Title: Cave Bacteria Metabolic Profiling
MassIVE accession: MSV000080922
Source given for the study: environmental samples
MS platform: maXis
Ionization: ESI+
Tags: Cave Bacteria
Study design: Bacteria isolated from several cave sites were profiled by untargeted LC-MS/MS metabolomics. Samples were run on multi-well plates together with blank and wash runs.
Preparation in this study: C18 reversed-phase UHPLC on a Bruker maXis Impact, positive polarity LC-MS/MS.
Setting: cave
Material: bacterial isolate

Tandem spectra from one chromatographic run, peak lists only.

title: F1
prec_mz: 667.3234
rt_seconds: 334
mz: [102.0606,167.0575,185.0783,264.1128,265.1109,292.1072,293.1115,344.1827,453.1921,622.0259]
i: [0.087,0.102,0.095,1.000,0.209,0.738,0.163,0.113,0.099,0.632]

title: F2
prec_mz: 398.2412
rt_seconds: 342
mz: [115.9602,127.0850,216.1893,221.0563,240.0611,303.1878,331.2052,347.1728,351.1210,398.2413]
i: [0.127,0.104,0.097,0.096,0.134,0.128,0.121,0.140,0.163,1.000]

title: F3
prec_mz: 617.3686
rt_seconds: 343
mz: [130.0651,144.0803,158.0963,252.1719,266.1899,267.1935,268.2056,278.1901,408.3003,540.0054]
i: [0.307,0.408,0.315,0.439,1.000,0.360,0.329,0.461,0.446,0.461]

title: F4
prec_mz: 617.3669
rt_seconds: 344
mz: [130.0651,252.1713,266.1897,278.1903,408.2964,415.9670,455.9901,477.9890,487.2575,540.0052]
i: [0.342,0.822,1.000,0.832,0.440,0.316,0.470,0.319,0.337,0.748]

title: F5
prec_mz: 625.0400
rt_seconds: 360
mz: [393.9693,455.9851,475.9910,477.9884,540.0042,541.0098,558.0161,622.0290,623.0309]
i: [0.045,0.034,0.052,0.074,0.155,0.037,0.043,1.000,0.377]

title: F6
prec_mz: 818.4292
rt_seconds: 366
mz: [130.0652,144.0781,252.1746,266.1893,278.1896,295.2156,368.1495,487.2585,504.2751,609.3617]
i: [0.580,0.512,0.522,0.835,1.000,0.530,0.412,0.639,0.743,0.574]

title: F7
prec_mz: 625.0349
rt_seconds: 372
mz: [393.9698,415.9700,455.9845,475.9936,477.9890,540.0057,541.0082,558.0148,622.0292,623.0319]
i: [0.053,0.040,0.050,0.038,0.086,0.174,0.062,0.062,1.000,0.363]

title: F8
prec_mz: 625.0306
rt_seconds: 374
mz: [331.9513,393.9717,455.9884,475.9926,477.9897,540.0055,541.0073,558.0166,622.0289,623.0316]
i: [0.034,0.050,0.040,0.033,0.062,0.146,0.050,0.051,1.000,0.372]

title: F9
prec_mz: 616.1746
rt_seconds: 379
mz: [144.0889,179.0251,290.0259,345.2127,369.0745,421.7661,539.9924,557.1658,558.1594,616.1762]
i: [0.178,0.188,0.168,0.170,0.168,0.168,0.264,0.711,0.188,1.000]

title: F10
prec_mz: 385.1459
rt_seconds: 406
mz: [130.9685,179.0590,193.0766,202.0912,220.0877,221.0860,234.1043,235.1101,268.0910,269.0912]
i: [0.107,0.175,0.295,0.107,0.457,0.129,0.186,0.197,1.000,0.149]

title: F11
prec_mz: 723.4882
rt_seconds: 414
mz: [101.0691,166.0841,180.9906,188.9682,247.1564,315.1899,371.1663,412.9958,577.3468,723.4855]
i: [0.105,0.144,0.095,0.093,0.104,0.125,0.105,0.120,0.093,1.000]

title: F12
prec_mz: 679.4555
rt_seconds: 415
mz: [145.0736,186.0639,234.1479,253.0316,349.2464,365.1285,366.2122,377.2250,508.6929,679.4597]
i: [0.085,0.069,0.071,0.068,0.068,0.156,0.075,0.086,0.067,1.000]

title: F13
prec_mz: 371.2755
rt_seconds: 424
mz: [100.9652,106.0735,177.0546,206.1438,287.9513,325.2079,327.2397,328.2263,328.3069,371.2761]
i: [0.040,0.044,0.042,0.043,0.041,0.046,0.040,0.109,0.047,1.000]

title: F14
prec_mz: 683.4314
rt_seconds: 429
mz: [191.9336,214.1252,276.1676,291.2427,301.1511,307.3140,365.1262,385.1825,430.2426,683.4332]
i: [0.071,0.064,0.065,0.067,0.063,0.072,0.071,0.115,0.063,1.000]

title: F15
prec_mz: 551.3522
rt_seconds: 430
mz: [80.9445,124.1002,156.0803,184.0765,185.1352,216.1391,251.1760,301.1505,521.2104,551.3537]
i: [0.032,0.033,0.028,0.030,0.038,0.028,0.028,0.038,0.028,1.000]

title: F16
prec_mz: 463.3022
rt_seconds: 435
mz: [111.0376,135.9238,156.0792,171.0676,217.0907,219.1692,269.0525,323.2556,377.2042,463.3030]
i: [0.070,0.066,0.093,0.057,0.058,0.057,0.057,0.102,0.070,1.000]

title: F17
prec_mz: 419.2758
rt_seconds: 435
mz: [93.0707,113.1040,144.0666,155.0758,171.0609,199.9411,235.1288,338.2279,365.1369,419.2767]
i: [0.113,0.091,0.163,0.098,0.074,0.074,0.091,0.097,0.090,1.000]

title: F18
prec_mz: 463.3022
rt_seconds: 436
mz: [107.0872,156.0804,186.0873,225.7506,323.2549,324.2603,344.2126,345.2303,461.4049,463.3007]
i: [0.113,0.108,0.116,0.092,0.097,0.098,0.098,0.116,0.092,1.000]

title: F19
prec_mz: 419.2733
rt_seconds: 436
mz: [108.0438,127.0336,135.0791,144.0656,174.0967,175.0816,176.0773,274.1100,327.2345,419.2763]
i: [0.109,0.129,0.117,0.164,0.121,0.109,0.112,0.107,0.119,1.000]

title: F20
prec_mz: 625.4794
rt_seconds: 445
mz: [327.2288,328.2321,393.9670,455.9875,477.9879,540.0049,541.0099,558.0182,622.0291,623.0325]
i: [0.249,0.055,0.070,0.047,0.084,0.178,0.077,0.054,1.000,0.548]

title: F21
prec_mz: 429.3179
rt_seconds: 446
mz: [95.0874,109.1003,242.0675,324.3189,325.2671,327.2281,329.7313,354.1860,355.2305,429.3183]
i: [0.090,0.101,0.095,0.129,0.084,0.090,0.111,0.092,0.107,1.000]

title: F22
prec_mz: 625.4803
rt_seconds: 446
mz: [327.2282,331.9526,415.9697,477.9882,478.9871,540.0032,541.0117,558.0159,622.0286,623.0319]
i: [0.154,0.049,0.046,0.087,0.043,0.125,0.055,0.058,1.000,0.519]

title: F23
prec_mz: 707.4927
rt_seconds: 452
mz: [120.0860,133.0859,213.1577,242.0891,283.1146,327.2360,443.1232,523.1180,652.2937,707.4873]
i: [0.061,0.065,0.061,0.062,0.064,0.074,0.070,0.062,0.061,1.000]

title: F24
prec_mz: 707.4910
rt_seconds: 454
mz: [141.0983,327.2228,343.2313,358.1664,391.1588,403.0018,622.0225,705.2206,705.9859,707.4971]
i: [0.079,0.117,0.120,0.074,0.074,0.074,0.130,0.084,0.079,1.000]

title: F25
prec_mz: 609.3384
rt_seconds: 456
mz: [168.1090,216.1719,311.2587,311.3413,321.2365,326.1496,327.2267,328.2323,329.2360,609.3363]
i: [0.098,0.090,0.126,0.100,0.086,0.084,0.358,0.120,0.094,1.000]

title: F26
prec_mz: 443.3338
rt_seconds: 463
mz: [95.0815,131.0846,134.0484,189.1186,197.0314,309.0551,333.2488,360.1513,381.3841,443.3346]
i: [0.035,0.041,0.036,0.037,0.036,0.045,0.041,0.046,0.035,1.000]

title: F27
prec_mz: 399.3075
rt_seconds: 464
mz: [94.0724,95.0330,101.0791,115.9630,118.9812,126.9619,133.9725,217.8879,343.2149,399.3066]
i: [0.110,0.104,0.114,0.102,0.108,0.104,0.113,0.099,0.145,1.000]

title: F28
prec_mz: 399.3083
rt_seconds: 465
mz: [109.0973,115.9631,165.1633,171.0027,246.9316,270.8584,341.2176,356.2051,383.2420,399.3062]
i: [0.104,0.109,0.130,0.094,0.095,0.111,0.100,0.100,0.095,1.000]

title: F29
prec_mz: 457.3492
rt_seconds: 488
mz: [115.0615,177.0071,235.1103,240.2370,289.2076,296.0763,328.2603,343.2303,370.3055,457.3457]
i: [0.066,0.080,0.073,0.070,0.070,0.071,0.063,0.090,0.073,1.000]

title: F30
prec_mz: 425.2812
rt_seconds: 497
mz: [83.0866,103.9530,116.0657,123.1179,174.9844,189.0114,197.0760,219.1749,235.8941,315.1027]
i: [0.806,1.000,0.819,0.780,0.767,0.883,0.819,0.793,0.780,0.780]

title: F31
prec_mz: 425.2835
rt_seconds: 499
mz: [79.0563,121.1003,128.0550,140.0706,143.9935,184.8851,301.2873,303.1845,337.1719,425.2860]
i: [0.106,0.113,0.113,0.129,0.116,0.152,0.132,0.103,0.101,1.000]

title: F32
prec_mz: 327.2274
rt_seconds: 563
mz: [77.0404,93.0668,111.1136,131.1074,140.1176,153.1337,231.8632,256.2700,325.2216,327.2270]
i: [0.198,0.143,0.143,0.126,0.169,0.126,0.124,0.298,0.196,1.000]

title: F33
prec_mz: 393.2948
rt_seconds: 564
mz: [81.0697,113.1314,144.9803,149.0233,150.0197,325.0949,349.2025,391.2411,391.2764,393.2920]
i: [0.090,0.080,0.083,1.000,0.074,0.086,0.075,0.111,0.079,0.225]

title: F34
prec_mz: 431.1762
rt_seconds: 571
mz: [82.9490,191.0616,236.0345,237.0495,261.1137,267.1117,415.1510,416.1638,429.3439,431.1763]
i: [0.116,0.104,0.105,0.097,0.124,0.212,0.142,0.170,0.108,1.000]

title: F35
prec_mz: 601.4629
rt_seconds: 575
mz: [123.1167,124.0979,168.0342,284.8142,321.1324,321.2464,344.7661,372.1897,470.9283,601.4632]
i: [0.046,0.045,0.044,0.061,0.046,0.053,0.046,0.045,0.056,1.000]

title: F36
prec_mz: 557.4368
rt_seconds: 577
mz: [162.9050,169.0457,183.0368,184.8953,185.8877,250.0963,284.8154,401.1916,555.2185,557.4349]
i: [0.051,0.031,0.027,0.031,0.030,0.030,0.069,0.031,0.041,1.000]

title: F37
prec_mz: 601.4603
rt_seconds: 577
mz: [184.8853,207.1066,327.2113,328.2359,353.1910,374.2285,393.2919,598.4462,599.8670,601.4612]
i: [0.075,0.062,0.071,0.064,0.058,0.059,0.060,0.073,0.063,1.000]

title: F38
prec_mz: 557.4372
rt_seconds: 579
mz: [82.9489,101.0738,141.1076,156.0127,184.8859,248.1480,251.2009,277.0764,555.2136,557.4366]
i: [0.040,0.028,0.030,0.031,0.044,0.028,0.028,0.029,0.033,1.000]

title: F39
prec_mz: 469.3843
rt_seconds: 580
mz: [98.0603,135.0836,184.8927,189.0993,236.9943,359.6685,369.9380,426.1700,467.2597,469.3838]
i: [0.032,0.022,0.033,0.023,0.027,0.026,0.022,0.023,0.032,1.000]

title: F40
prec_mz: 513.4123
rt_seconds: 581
mz: [162.9111,179.1076,184.9025,227.1295,233.1225,250.8041,283.2784,469.3937,511.3565,513.4105]
i: [0.023,0.027,0.024,0.025,0.023,0.023,0.029,0.024,0.023,1.000]

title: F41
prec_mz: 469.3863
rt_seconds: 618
mz: [83.0830,139.8637,254.9356,319.1657,327.2202,329.1782,353.2625,367.2364,467.8707,469.3836]
i: [0.104,0.097,0.116,0.099,0.107,0.132,0.104,0.109,0.106,1.000]

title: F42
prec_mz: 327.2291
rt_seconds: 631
mz: [113.1062,116.1066,124.0870,145.1074,160.9172,162.0185,201.8882,215.8887,269.8683,327.2277]
i: [0.079,0.091,0.136,0.080,0.089,0.079,0.080,0.077,0.094,1.000]

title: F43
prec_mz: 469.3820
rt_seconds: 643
mz: [104.9730,134.0209,158.9681,163.0017,215.0425,242.2811,287.1749,343.2182,467.4111,469.3832]
i: [0.131,0.108,0.120,0.120,0.150,0.111,0.187,0.177,0.106,1.000]

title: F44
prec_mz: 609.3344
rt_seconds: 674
mz: [154.9991,163.0092,190.0191,266.9763,298.9735,302.2199,328.2351,427.1554,607.7463,609.3412]
i: [0.127,0.105,0.156,0.109,0.125,0.105,0.109,0.129,0.116,1.000]

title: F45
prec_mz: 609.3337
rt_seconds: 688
mz: [208.9559,280.0126,301.2253,327.2285,329.9044,335.1129,343.2287,435.2744,607.4941,609.3380]
i: [0.122,0.115,0.109,0.159,0.109,0.109,0.180,0.107,0.122,1.000]

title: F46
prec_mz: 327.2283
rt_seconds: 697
mz: [158.9651,186.2187,215.8882,217.8847,230.8716,233.9004,235.8981,240.8776,325.2086,327.2298]
i: [0.253,0.209,0.228,0.316,0.285,0.253,0.185,0.181,0.250,1.000]

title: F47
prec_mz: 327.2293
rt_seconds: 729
mz: [117.9636,192.8794,210.8879,215.8916,220.8693,232.8880,235.8920,243.8878,325.2222,327.2284]
i: [0.178,0.196,0.150,0.308,0.162,0.136,0.178,0.191,0.199,1.000]

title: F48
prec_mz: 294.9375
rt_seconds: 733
mz: [90.9753,105.0648,115.9643,117.9587,119.9607,131.0872,158.1832,158.9672,168.0217,180.9911]
i: [0.253,0.132,1.000,0.460,0.233,0.140,0.132,0.138,0.160,0.132]

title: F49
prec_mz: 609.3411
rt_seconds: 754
mz: [90.9790,158.9673,166.0563,173.0025,240.9156,315.1881,339.1539,341.2126,427.1528,609.3391]
i: [0.112,0.107,0.099,0.111,0.106,0.101,0.102,0.122,0.150,1.000]

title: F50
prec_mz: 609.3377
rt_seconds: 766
mz: [131.0572,146.9807,170.9622,224.8255,235.0164,307.1881,313.3327,344.2308,506.0553,609.3341]
i: [0.118,0.101,0.118,0.116,0.109,0.105,0.120,0.105,0.101,1.000]

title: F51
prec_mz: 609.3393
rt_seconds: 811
mz: [158.0231,162.9941,190.0275,329.2444,379.2448,422.8003,427.1471,601.2905,607.3438,609.3397]
i: [0.116,0.147,0.143,0.153,0.116,0.112,0.112,0.133,0.143,1.000]

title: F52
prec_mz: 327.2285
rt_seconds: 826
mz: [116.9673,158.9665,215.8852,217.8874,220.8673,232.8606,233.9005,251.9013,263.8957,327.2274]
i: [0.257,0.234,0.206,0.196,0.228,0.230,0.208,0.230,0.210,1.000]

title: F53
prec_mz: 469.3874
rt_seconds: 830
mz: [60.9095,103.9816,135.0169,300.0573,336.2351,341.1848,341.2288,345.2244,427.1727,469.3848]
i: [0.130,0.132,0.118,0.134,0.190,0.152,0.145,0.138,0.125,1.000]
